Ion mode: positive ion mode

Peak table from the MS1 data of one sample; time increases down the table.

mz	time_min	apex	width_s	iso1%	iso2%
142.963	0.04	1.1e1	3	-	-
145.931	0.07	2.2e1	3	-	-
143.959	0.12	1.9e1	7	-	-
139.022	0.13	9.1e0	8	-	-
114.965	0.14	1.2e1	2	-	-
101.042	0.19	1.0e1	4	-	-
135.943	0.19	1.2e1	6	-	-
143.959	0.21	1.5e1	5	-	-
195.913	0.21	1.1e1	3	-	-
186.958	0.22	2.9e1	14	-	-
118.942	0.22	1.6e1	2	-	-
139.024	0.23	9.1e0	5	-	-
145.930	0.24	2.6e1	14	-	-
142.961	0.25	1.5e1	4	-	-
112.958	0.25	1.5e1	14	-	-
258.890	0.25	1.3e1	4	-	-
107.954	0.26	1.2e1	11	-	-
117.936	0.29	2.5e1	12	-	-
258.885	0.34	1.5e1	14	-	-
112.953	0.36	1.4e1	7	-	-
145.933	0.38	2.4e1	8	-	-
135.946	0.39	1.6e1	18	-	-
111.029	0.40	9.7e0	5	-	-
114.965	0.41	1.3e1	3	-	-
186.958	0.43	2.7e1	15	-	-
145.928	0.43	2.4e1	4	-	-
241.884	0.43	9.1e0	7	-	-
118.942	0.52	1.5e1	3	-	-
130.966	0.52	4.2e1	12	-	-
145.930	0.52	2.7e1	10	-	-
241.884	0.52	1.0e1	5	-	-
142.966	0.55	1.3e1	9	-	-
139.018	0.58	9.1e0	4	-	-
117.937	0.61	2.5e1	7	-	-
143.959	0.61	2.0e1	4	-	-
118.944	0.61	1.3e1	4	-	-
114.966	0.63	1.1e1	3	-	-
117.934	0.66	1.9e1	7	-	-
146.166	0.68	2.5e1	5	-	-
130.018	0.69	2.4e1	3	-	-
100.025	0.70	4.6e1	4	-	-
526.895	0.70	3.9e1	3	-	-
123.042	0.70	3.7e1	4	-	-
105.004	0.70	3.6e1	4	-	-
386.912	0.70	3.2e1	3	-	-
222.910	0.70	2.7e1	3	-	-
614.858	0.70	2.5e1	3	-	-
473.817	0.70	1.3e1	4	-	-
270.947	0.71	4.9e1	3	-	-
215.915	0.71	4.8e1	4	-	-
445.826	0.71	4.6e1	3	-	-
443.868	0.71	4.2e1	3	-	-
116.987	0.71	3.6e1	3	-	-
263.936	0.71	3.2e1	3	-	-
442.874	0.71	3.1e1	3	-	-
529.863	0.71	2.9e1	2	-	-
612.879	0.71	2.4e1	3	-	-
115.991	0.71	2.4e1	4	-	-
153.036	0.71	2.0e1	3	-	-
132.999	0.72	3.2e1	5	-	-
558.842	0.72	2.5e1	4	-	-
152.041	0.72	1.9e1	3	-	-
512.810	0.72	1.5e1	3	-	-
760.815	0.72	1.2e1	3	-	-
149.956	0.73	2.5e1	3	-	-
145.940	0.74	2.8e1	3	-	-
245.869	0.74	2.1e1	5	-	-
678.704	0.77	4.9e1	2	-	-
360.828	0.77	3.8e1	3	-	-
1636.217	0.78	5.3e1	2	-	-
1470.303	0.78	5.2e1	3	-	-
989.530	0.78	5.2e1	4	-	-
1249.407	0.78	4.9e1	2	-	-
630.693	0.78	4.8e1	2	-	-
782.631	0.78	3.9e1	4	-	-
955.545	0.79	5.6e1	3	-	-
1251.399	0.79	5.2e1	3	-	-
1164.435	0.79	5.1e1	3	-	-
1464.297	0.79	4.9e1	2	-	-
1184.436	0.79	4.8e1	3	-	-
1128.423	0.79	4.7e1	3	-	-
1262.373	0.79	4.3e1	3	-	-
965.536	0.80	5.2e1	4	-	-
298.989	0.83	4.7e1	4	-	-
120.066	0.85	5.1e1	4	-	-
202.957	0.85	1.2e1	4	-	-
131.054	0.85	3.8e1	2	-	-
294.127	0.85	2.1e1	3	-	-
320.960	0.85	2.0e1	3	-	-
149.065	0.86	5.2e1	3	-	-
252.974	0.87	3.7e1	2	-	-
247.060	0.87	2.9e1	3	-	-
510.786	0.87	2.6e1	4	-	-
203.050	0.88	4.9e1	3	-	-
220.022	0.88	1.4e1	4	-	-
221.030	0.89	1.7e1	4	-	-
116.044	0.90	3.9e1	2	-	-
265.016	0.92	4.9e1	5	-	-
161.091	0.93	5.3e1	6	-	-
134.043	0.93	5.0e1	4	-	-
129.052	0.93	3.9e1	3	-	-
1027.357	0.94	5.6e1	2	-	-
1189.418	0.94	5.4e1	2	-	-
109.029	0.94	5.2e1	3	-	-
708.206	0.94	4.2e1	4	-	-
462.180	0.94	3.5e1	3	-	-
370.078	0.94	2.3e1	4	-	-
883.750	0.95	5.1e1	2	-	-
1227.366	0.95	4.9e1	2	-	-
364.067	0.95	4.7e1	3	-	-
1054.806	0.95	3.4e1	2	82	-
618.225	0.95	3.0e1	3	-	-
1571.481	0.95	2.7e1	2	-	-
189.040	0.95	2.2e1	3	-	-
427.090	0.95	1.7e1	3	-	-
1468.416	0.95	1.6e1	3	-	-
696.718	0.96	3.5e1	3	71	-
146.092	0.96	2.9e1	2	-	-
1081.245	0.96	2.3e1	4	-	-
294.004	0.96	2.1e1	2	-	-
673.167	0.96	4.9e1	4	-	-
542.125	0.96	3.3e1	3	-	-
776.108	0.97	5.1e1	2	-	-
455.104	0.97	3.8e1	4	-	-
839.120	0.97	3.2e1	4	-	-
305.996	0.97	2.8e1	5	-	-
995.039	0.98	1.5e1	5	-	-
134.046	0.99	3.3e1	4	-	-
499.109	0.99	2.3e1	5	-	-
839.134	0.99	2.0e1	5	-	-
219.027	0.99	1.6e1	5	-	-
875.081	0.99	1.5e1	4	-	-
163.064	0.99	1.4e1	5	-	-
433.010	1.00	2.6e1	6	-	-
435.015	1.00	1.9e1	3	-	-
448.162	1.00	1.2e1	3	-	-
592.988	1.01	2.0e1	3	-	-
531.064	1.01	3.6e1	4	-	-
397.036	1.01	3.2e1	6	-	-
210.938	1.01	1.8e1	4	-	-
497.009	1.03	1.3e1	5	-	-
157.016	1.05	1.7e1	3	-	-
159.949	1.05	1.2e1	5	-	-
105.112	1.05	1.2e1	5	-	-
233.980	1.06	1.2e1	2	-	-
348.066	1.07	2.2e1	6	-	-
499.127	1.07	1.1e1	4	-	-
111.028	1.08	1.1e1	4	-	-
363.001	1.09	2.3e1	3	-	-
530.051	1.09	1.2e1	4	-	-
321.961	1.10	3.3e1	6	-	-
128.953	1.10	2.4e1	9	-	-
365.105	1.11	5.1e1	12	-	-
544.139	1.11	1.0e1	3	-	-
259.967	1.12	1.4e1	7	-	-
322.967	1.12	3.5e1	8	-	-
205.951	1.12	3.2e1	9	-	-
543.121	1.12	2.6e1	8	-	-
118.088	1.12	2.1e1	3	-	-
177.959	1.12	1.3e1	8	-	-
113.963	1.13	2.3e1	6	-	-
130.052	1.14	3.3e1	4	-	-
276.120	1.14	2.1e1	4	-	-
362.995	1.15	3.2e1	5	-	-
159.949	1.15	1.3e1	3	-	-
141.959	1.17	3.4e1	5	-	-
277.030	1.17	2.5e1	4	-	-
276.115	1.18	3.9e1	2	24	-
325.040	1.18	2.8e1	3	-	-
115.038	1.18	1.6e1	7	-	-
143.031	1.18	1.6e1	3	-	-
147.081	1.21	1.4e1	5	-	-
158.962	1.23	3.6e1	16	-	-
141.958	1.23	4.2e1	4	-	-
114.971	1.24	1.4e1	7	-	-
306.013	1.24	1.0e1	6	-	-
247.047	1.26	2.7e1	9	-	-
130.967	1.26	2.6e1	12	-	-
128.950	1.26	2.5e1	6	-	-
189.039	1.26	1.0e1	6	-	-
242.990	1.27	1.9e1	4	-	-
383.078	1.27	1.6e1	2	-	-
152.055	1.28	4.1e1	4	-	-
145.967	1.28	1.0e1	8	-	-
382.086	1.29	2.1e1	5	-	-
136.060	1.31	4.6e1	4	-	-
101.025	1.31	1.4e1	4	-	-
129.020	1.31	1.3e1	4	-	-
115.038	1.31	1.3e1	7	-	-
109.027	1.31	1.1e1	3	-	-
146.093	1.32	5.1e1	3	-	-
125.023	1.33	1.4e1	5	-	-
124.039	1.34	2.1e1	2	-	-
141.961	1.34	3.5e1	7	-	-
227.016	1.34	2.4e1	5	-	-
202.953	1.34	1.1e1	4	-	-
113.962	1.35	2.5e1	5	-	-
143.033	1.37	1.3e1	5	-	-
275.984	1.38	1.7e1	5	-	-
189.037	1.38	1.5e1	6	-	-
127.041	1.38	1.2e1	4	-	-
130.969	1.40	2.9e1	8	-	-
143.960	1.40	1.5e1	18	-	-
104.055	1.41	2.4e1	4	-	-
113.966	1.42	2.7e1	9	-	-
123.059	1.43	1.5e1	3	-	-
145.017	1.44	1.1e1	5	-	-
104.108	1.45	2.5e1	7	-	-
431.960	1.45	1.1e1	6	-	-
130.965	1.45	1.8e1	9	-	-
381.084	1.47	2.0e1	3	-	-
113.022	1.49	5.1e1	3	-	-
141.017	1.49	3.8e1	5	-	-
231.092	1.49	1.1e1	4	-	-
450.980	1.50	5.0e1	3	-	-
405.986	1.50	4.9e1	3	-	-
125.024	1.50	4.1e1	4	-	-
222.060	1.50	3.9e1	3	26	-
143.035	1.50	3.5e1	3	-	-
187.018	1.50	1.3e1	5	-	-
452.984	1.51	2.3e1	3	-	-
682.918	1.51	1.9e1	3	-	-
130.017	1.51	1.4e1	4	-	-
111.007	1.51	5.2e1	4	-	-
440.983	1.51	4.6e1	4	-	-
394.989	1.51	4.1e1	4	-	-
201.958	1.51	3.7e1	2	-	-
147.030	1.51	3.4e1	4	-	-
287.978	1.51	2.3e1	3	-	-
189.121	1.51	2.3e1	2	-	-
364.058	1.51	1.0e1	3	-	-
157.011	1.52	4.5e1	5	-	-
263.961	1.52	3.0e1	4	-	-
332.131	1.52	1.4e1	6	-	-
568.134	1.53	2.3e1	4	-	-
289.981	1.53	1.5e1	3	-	-
406.145	1.54	1.8e1	3	-	-
229.156	1.55	4.1e1	4	-	-
113.963	1.56	2.9e1	12	-	-
348.066	1.57	3.2e1	9	-	-
381.077	1.57	2.0e1	5	-	-
396.029	1.57	1.5e1	3	-	-
128.952	1.59	3.5e1	11	-	-
130.050	1.60	4.9e1	8	-	-
130.968	1.60	3.1e1	12	-	-
256.125	1.62	2.0e1	9	-	-
153.044	1.62	1.8e1	4	-	-
193.928	1.62	1.1e1	3	-	-
256.129	1.62	2.0e1	3	-	-
215.012	1.62	1.1e1	7	-	-
111.023	1.63	1.4e1	4	-	-
129.017	1.63	1.2e1	5	-	-
228.968	1.65	5.0e1	5	-	-
275.993	1.67	1.0e1	8	-	-
127.038	1.67	9.1e0	4	-	-
143.961	1.68	2.1e1	3	-	-
365.104	1.71	1.3e1	7	-	-
127.043	1.72	1.0e1	5	-	-
145.929	1.73	1.5e1	3	-	-
114.969	1.73	1.1e1	9	-	-
111.034	1.74	1.1e1	4	-	-
143.963	1.78	1.7e1	4	-	-
186.958	1.79	1.5e1	3	-	-
212.051	1.79	1.4e1	4	-	-
111.021	1.79	1.3e1	3	-	-
185.009	1.81	3.1e1	3	-	-
172.061	1.81	1.1e1	5	-	-
190.072	1.82	1.9e1	6	-	-
644.166	1.83	3.0e1	4	-	-
313.572	1.83	1.3e1	4	-	-
539.122	1.83	1.0e1	3	-	-
130.969	1.84	3.2e1	18	-	-
229.158	1.85	3.5e1	5	-	-
117.933	1.85	1.3e1	13	-	-
229.155	1.86	4.2e1	6	-	-
123.043	1.88	5.0e1	3	14	-
119.049	1.88	2.5e1	4	-	-
409.088	1.88	1.0e1	7	-	-
205.035	1.89	2.5e1	4	-	-
485.107	1.89	2.0e1	5	-	-
215.985	1.89	1.4e1	4	-	-
145.957	1.89	1.2e1	6	-	-
152.058	1.89	4.4e1	3	-	-
189.958	1.89	2.8e1	3	-	-
113.965	1.90	4.0e1	11	-	-
219.134	1.90	1.7e1	2	-	-
185.014	1.91	1.1e1	6	-	-
170.044	1.93	4.2e1	3	-	-
169.011	1.93	4.2e1	4	-	-
189.126	1.93	2.1e1	2	-	-
128.955	1.94	3.3e1	8	-	-
205.029	1.94	2.3e1	3	-	-
241.156	1.94	4.7e1	9	-	-
186.957	1.94	1.5e1	8	-	-
188.057	1.94	1.3e1	4	-	-
145.017	1.95	1.0e1	5	-	-
449.238	1.97	1.5e1	3	-	-
411.016	2.00	1.5e1	3	-	-
111.024	2.00	1.2e1	6	-	-
153.079	2.02	1.0e1	2	-	-
112.955	2.06	9.7e0	12	-	-
130.967	2.09	4.2e1	17	10	-
241.158	2.09	1.7e1	3	-	-
139.018	2.10	1.4e1	6	-	-
114.968	2.10	1.2e1	10	-	-
246.147	2.11	1.9e1	4	-	-
171.028	2.12	1.6e1	2	-	-
141.959	2.15	5.1e1	45	-	-
117.936	2.16	1.3e1	7	-	-
478.102	2.20	1.0e1	4	-	-
111.981	2.21	1.3e1	6	-	-
569.126	2.22	1.1e1	5	-	-
203.079	2.22	1.2e1	3	-	-
112.958	2.23	1.6e1	5	-	-
275.111	2.27	5.2e1	3	-	-
128.952	2.27	5.1e1	29	-	-
145.932	2.27	1.7e1	6	-	-
203.138	2.28	2.4e1	4	-	-
111.019	2.28	1.5e1	6	-	-
303.143	2.32	1.0e1	2	-	-
283.128	2.35	3.0e1	3	-	-
179.051	2.36	1.0e1	4	-	-
114.971	2.40	1.6e1	9	-	-
115.963	2.41	1.3e1	6	-	-
215.135	2.42	1.2e1	5	-	-
143.067	2.44	1.2e1	3	-	-
186.957	2.47	2.7e1	26	-	-
103.053	2.55	1.7e1	3	-	-
131.049	2.56	3.3e1	3	-	-
452.168	2.58	1.3e1	3	-	-
338.104	2.61	3.4e1	3	-	-
368.093	2.63	4.5e1	3	-	-
308.092	2.66	1.0e1	3	-	-
137.021	2.66	1.0e1	4	-	-
203.138	2.67	2.3e1	3	-	-
112.956	2.67	1.3e1	7	-	-
158.005	2.69	1.2e1	6	-	-
404.149	2.73	2.4e1	3	-	-
281.148	2.75	2.5e1	3	-	-
308.087	2.78	2.6e1	5	-	-
159.025	2.80	1.5e1	5	-	-
169.972	2.84	9.1e0	5	-	-
203.140	2.86	5.0e1	3	-	-
132.101	2.86	2.1e1	3	-	-
159.030	2.86	1.4e1	2	-	-
141.958	2.90	3.2e1	6	-	-
111.980	2.91	1.6e1	5	-	-
363.159	2.92	2.9e1	2	-	-
114.971	2.93	1.4e1	10	-	-
169.977	2.93	9.5e0	7	-	-
320.143	2.93	2.7e1	4	-	-
111.021	2.93	2.7e1	44	-	-
111.018	2.94	1.8e1	3	-	-
186.956	2.95	2.8e1	7	-	-
328.192	2.95	1.4e1	4	-	-
145.931	2.95	1.2e1	7	-	-
435.143	2.96	4.9e1	3	-	-
229.151	2.96	1.1e1	5	-	-
168.066	2.96	1.1e1	5	-	-
163.066	2.96	9.4e0	3	-	-
704.191	3.01	1.2e1	4	-	-
261.129	3.04	2.6e1	5	-	-
139.023	3.04	1.0e1	6	-	-
112.018	3.05	9.1e0	9	-	-
206.042	3.07	9.1e0	3	-	-
231.169	3.09	2.8e1	4	-	-
235.145	3.10	4.5e1	3	-	-
128.952	3.14	4.6e1	42	-	-
158.002	3.14	1.1e1	5	-	-
229.155	3.15	3.4e1	6	-	-
700.156	3.16	3.0e1	3	-	-
146.061	3.20	1.8e1	3	-	-
411.091	3.22	3.6e1	3	-	-
110.018	3.22	1.1e1	9	-	-
249.077	3.23	2.6e1	3	-	-
140.050	3.23	1.4e1	3	-	-
307.168	3.25	5.5e1	5	-	-
324.107	3.25	1.8e1	5	-	-
324.114	3.26	1.7e1	3	-	-
111.985	3.27	1.4e1	13	-	-
727.208	3.28	1.6e1	3	-	-
115.962	3.28	1.4e1	5	-	-
145.932	3.29	1.4e1	6	-	-
338.079	3.31	4.5e1	3	-	-
359.229	3.31	4.2e1	3	-	-
339.093	3.31	1.1e1	4	-	-
110.014	3.32	1.0e1	5	-	-
305.160	3.33	2.5e1	4	-	-
112.016	3.33	1.4e1	6	-	-
232.176	3.36	1.9e1	4	-	-
730.189	3.36	1.4e1	3	-	-
186.961	3.37	2.7e1	8	-	-
209.154	3.37	1.2e1	2	-	-
581.151	3.37	3.9e1	3	38	-
459.186	3.37	1.6e1	5	-	-
599.158	3.38	5.4e1	5	-	-
347.133	3.38	2.0e1	3	-	-
600.172	3.38	1.6e1	3	-	-
524.733	3.39	2.0e1	4	-	-
333.154	3.39	1.3e1	4	-	-
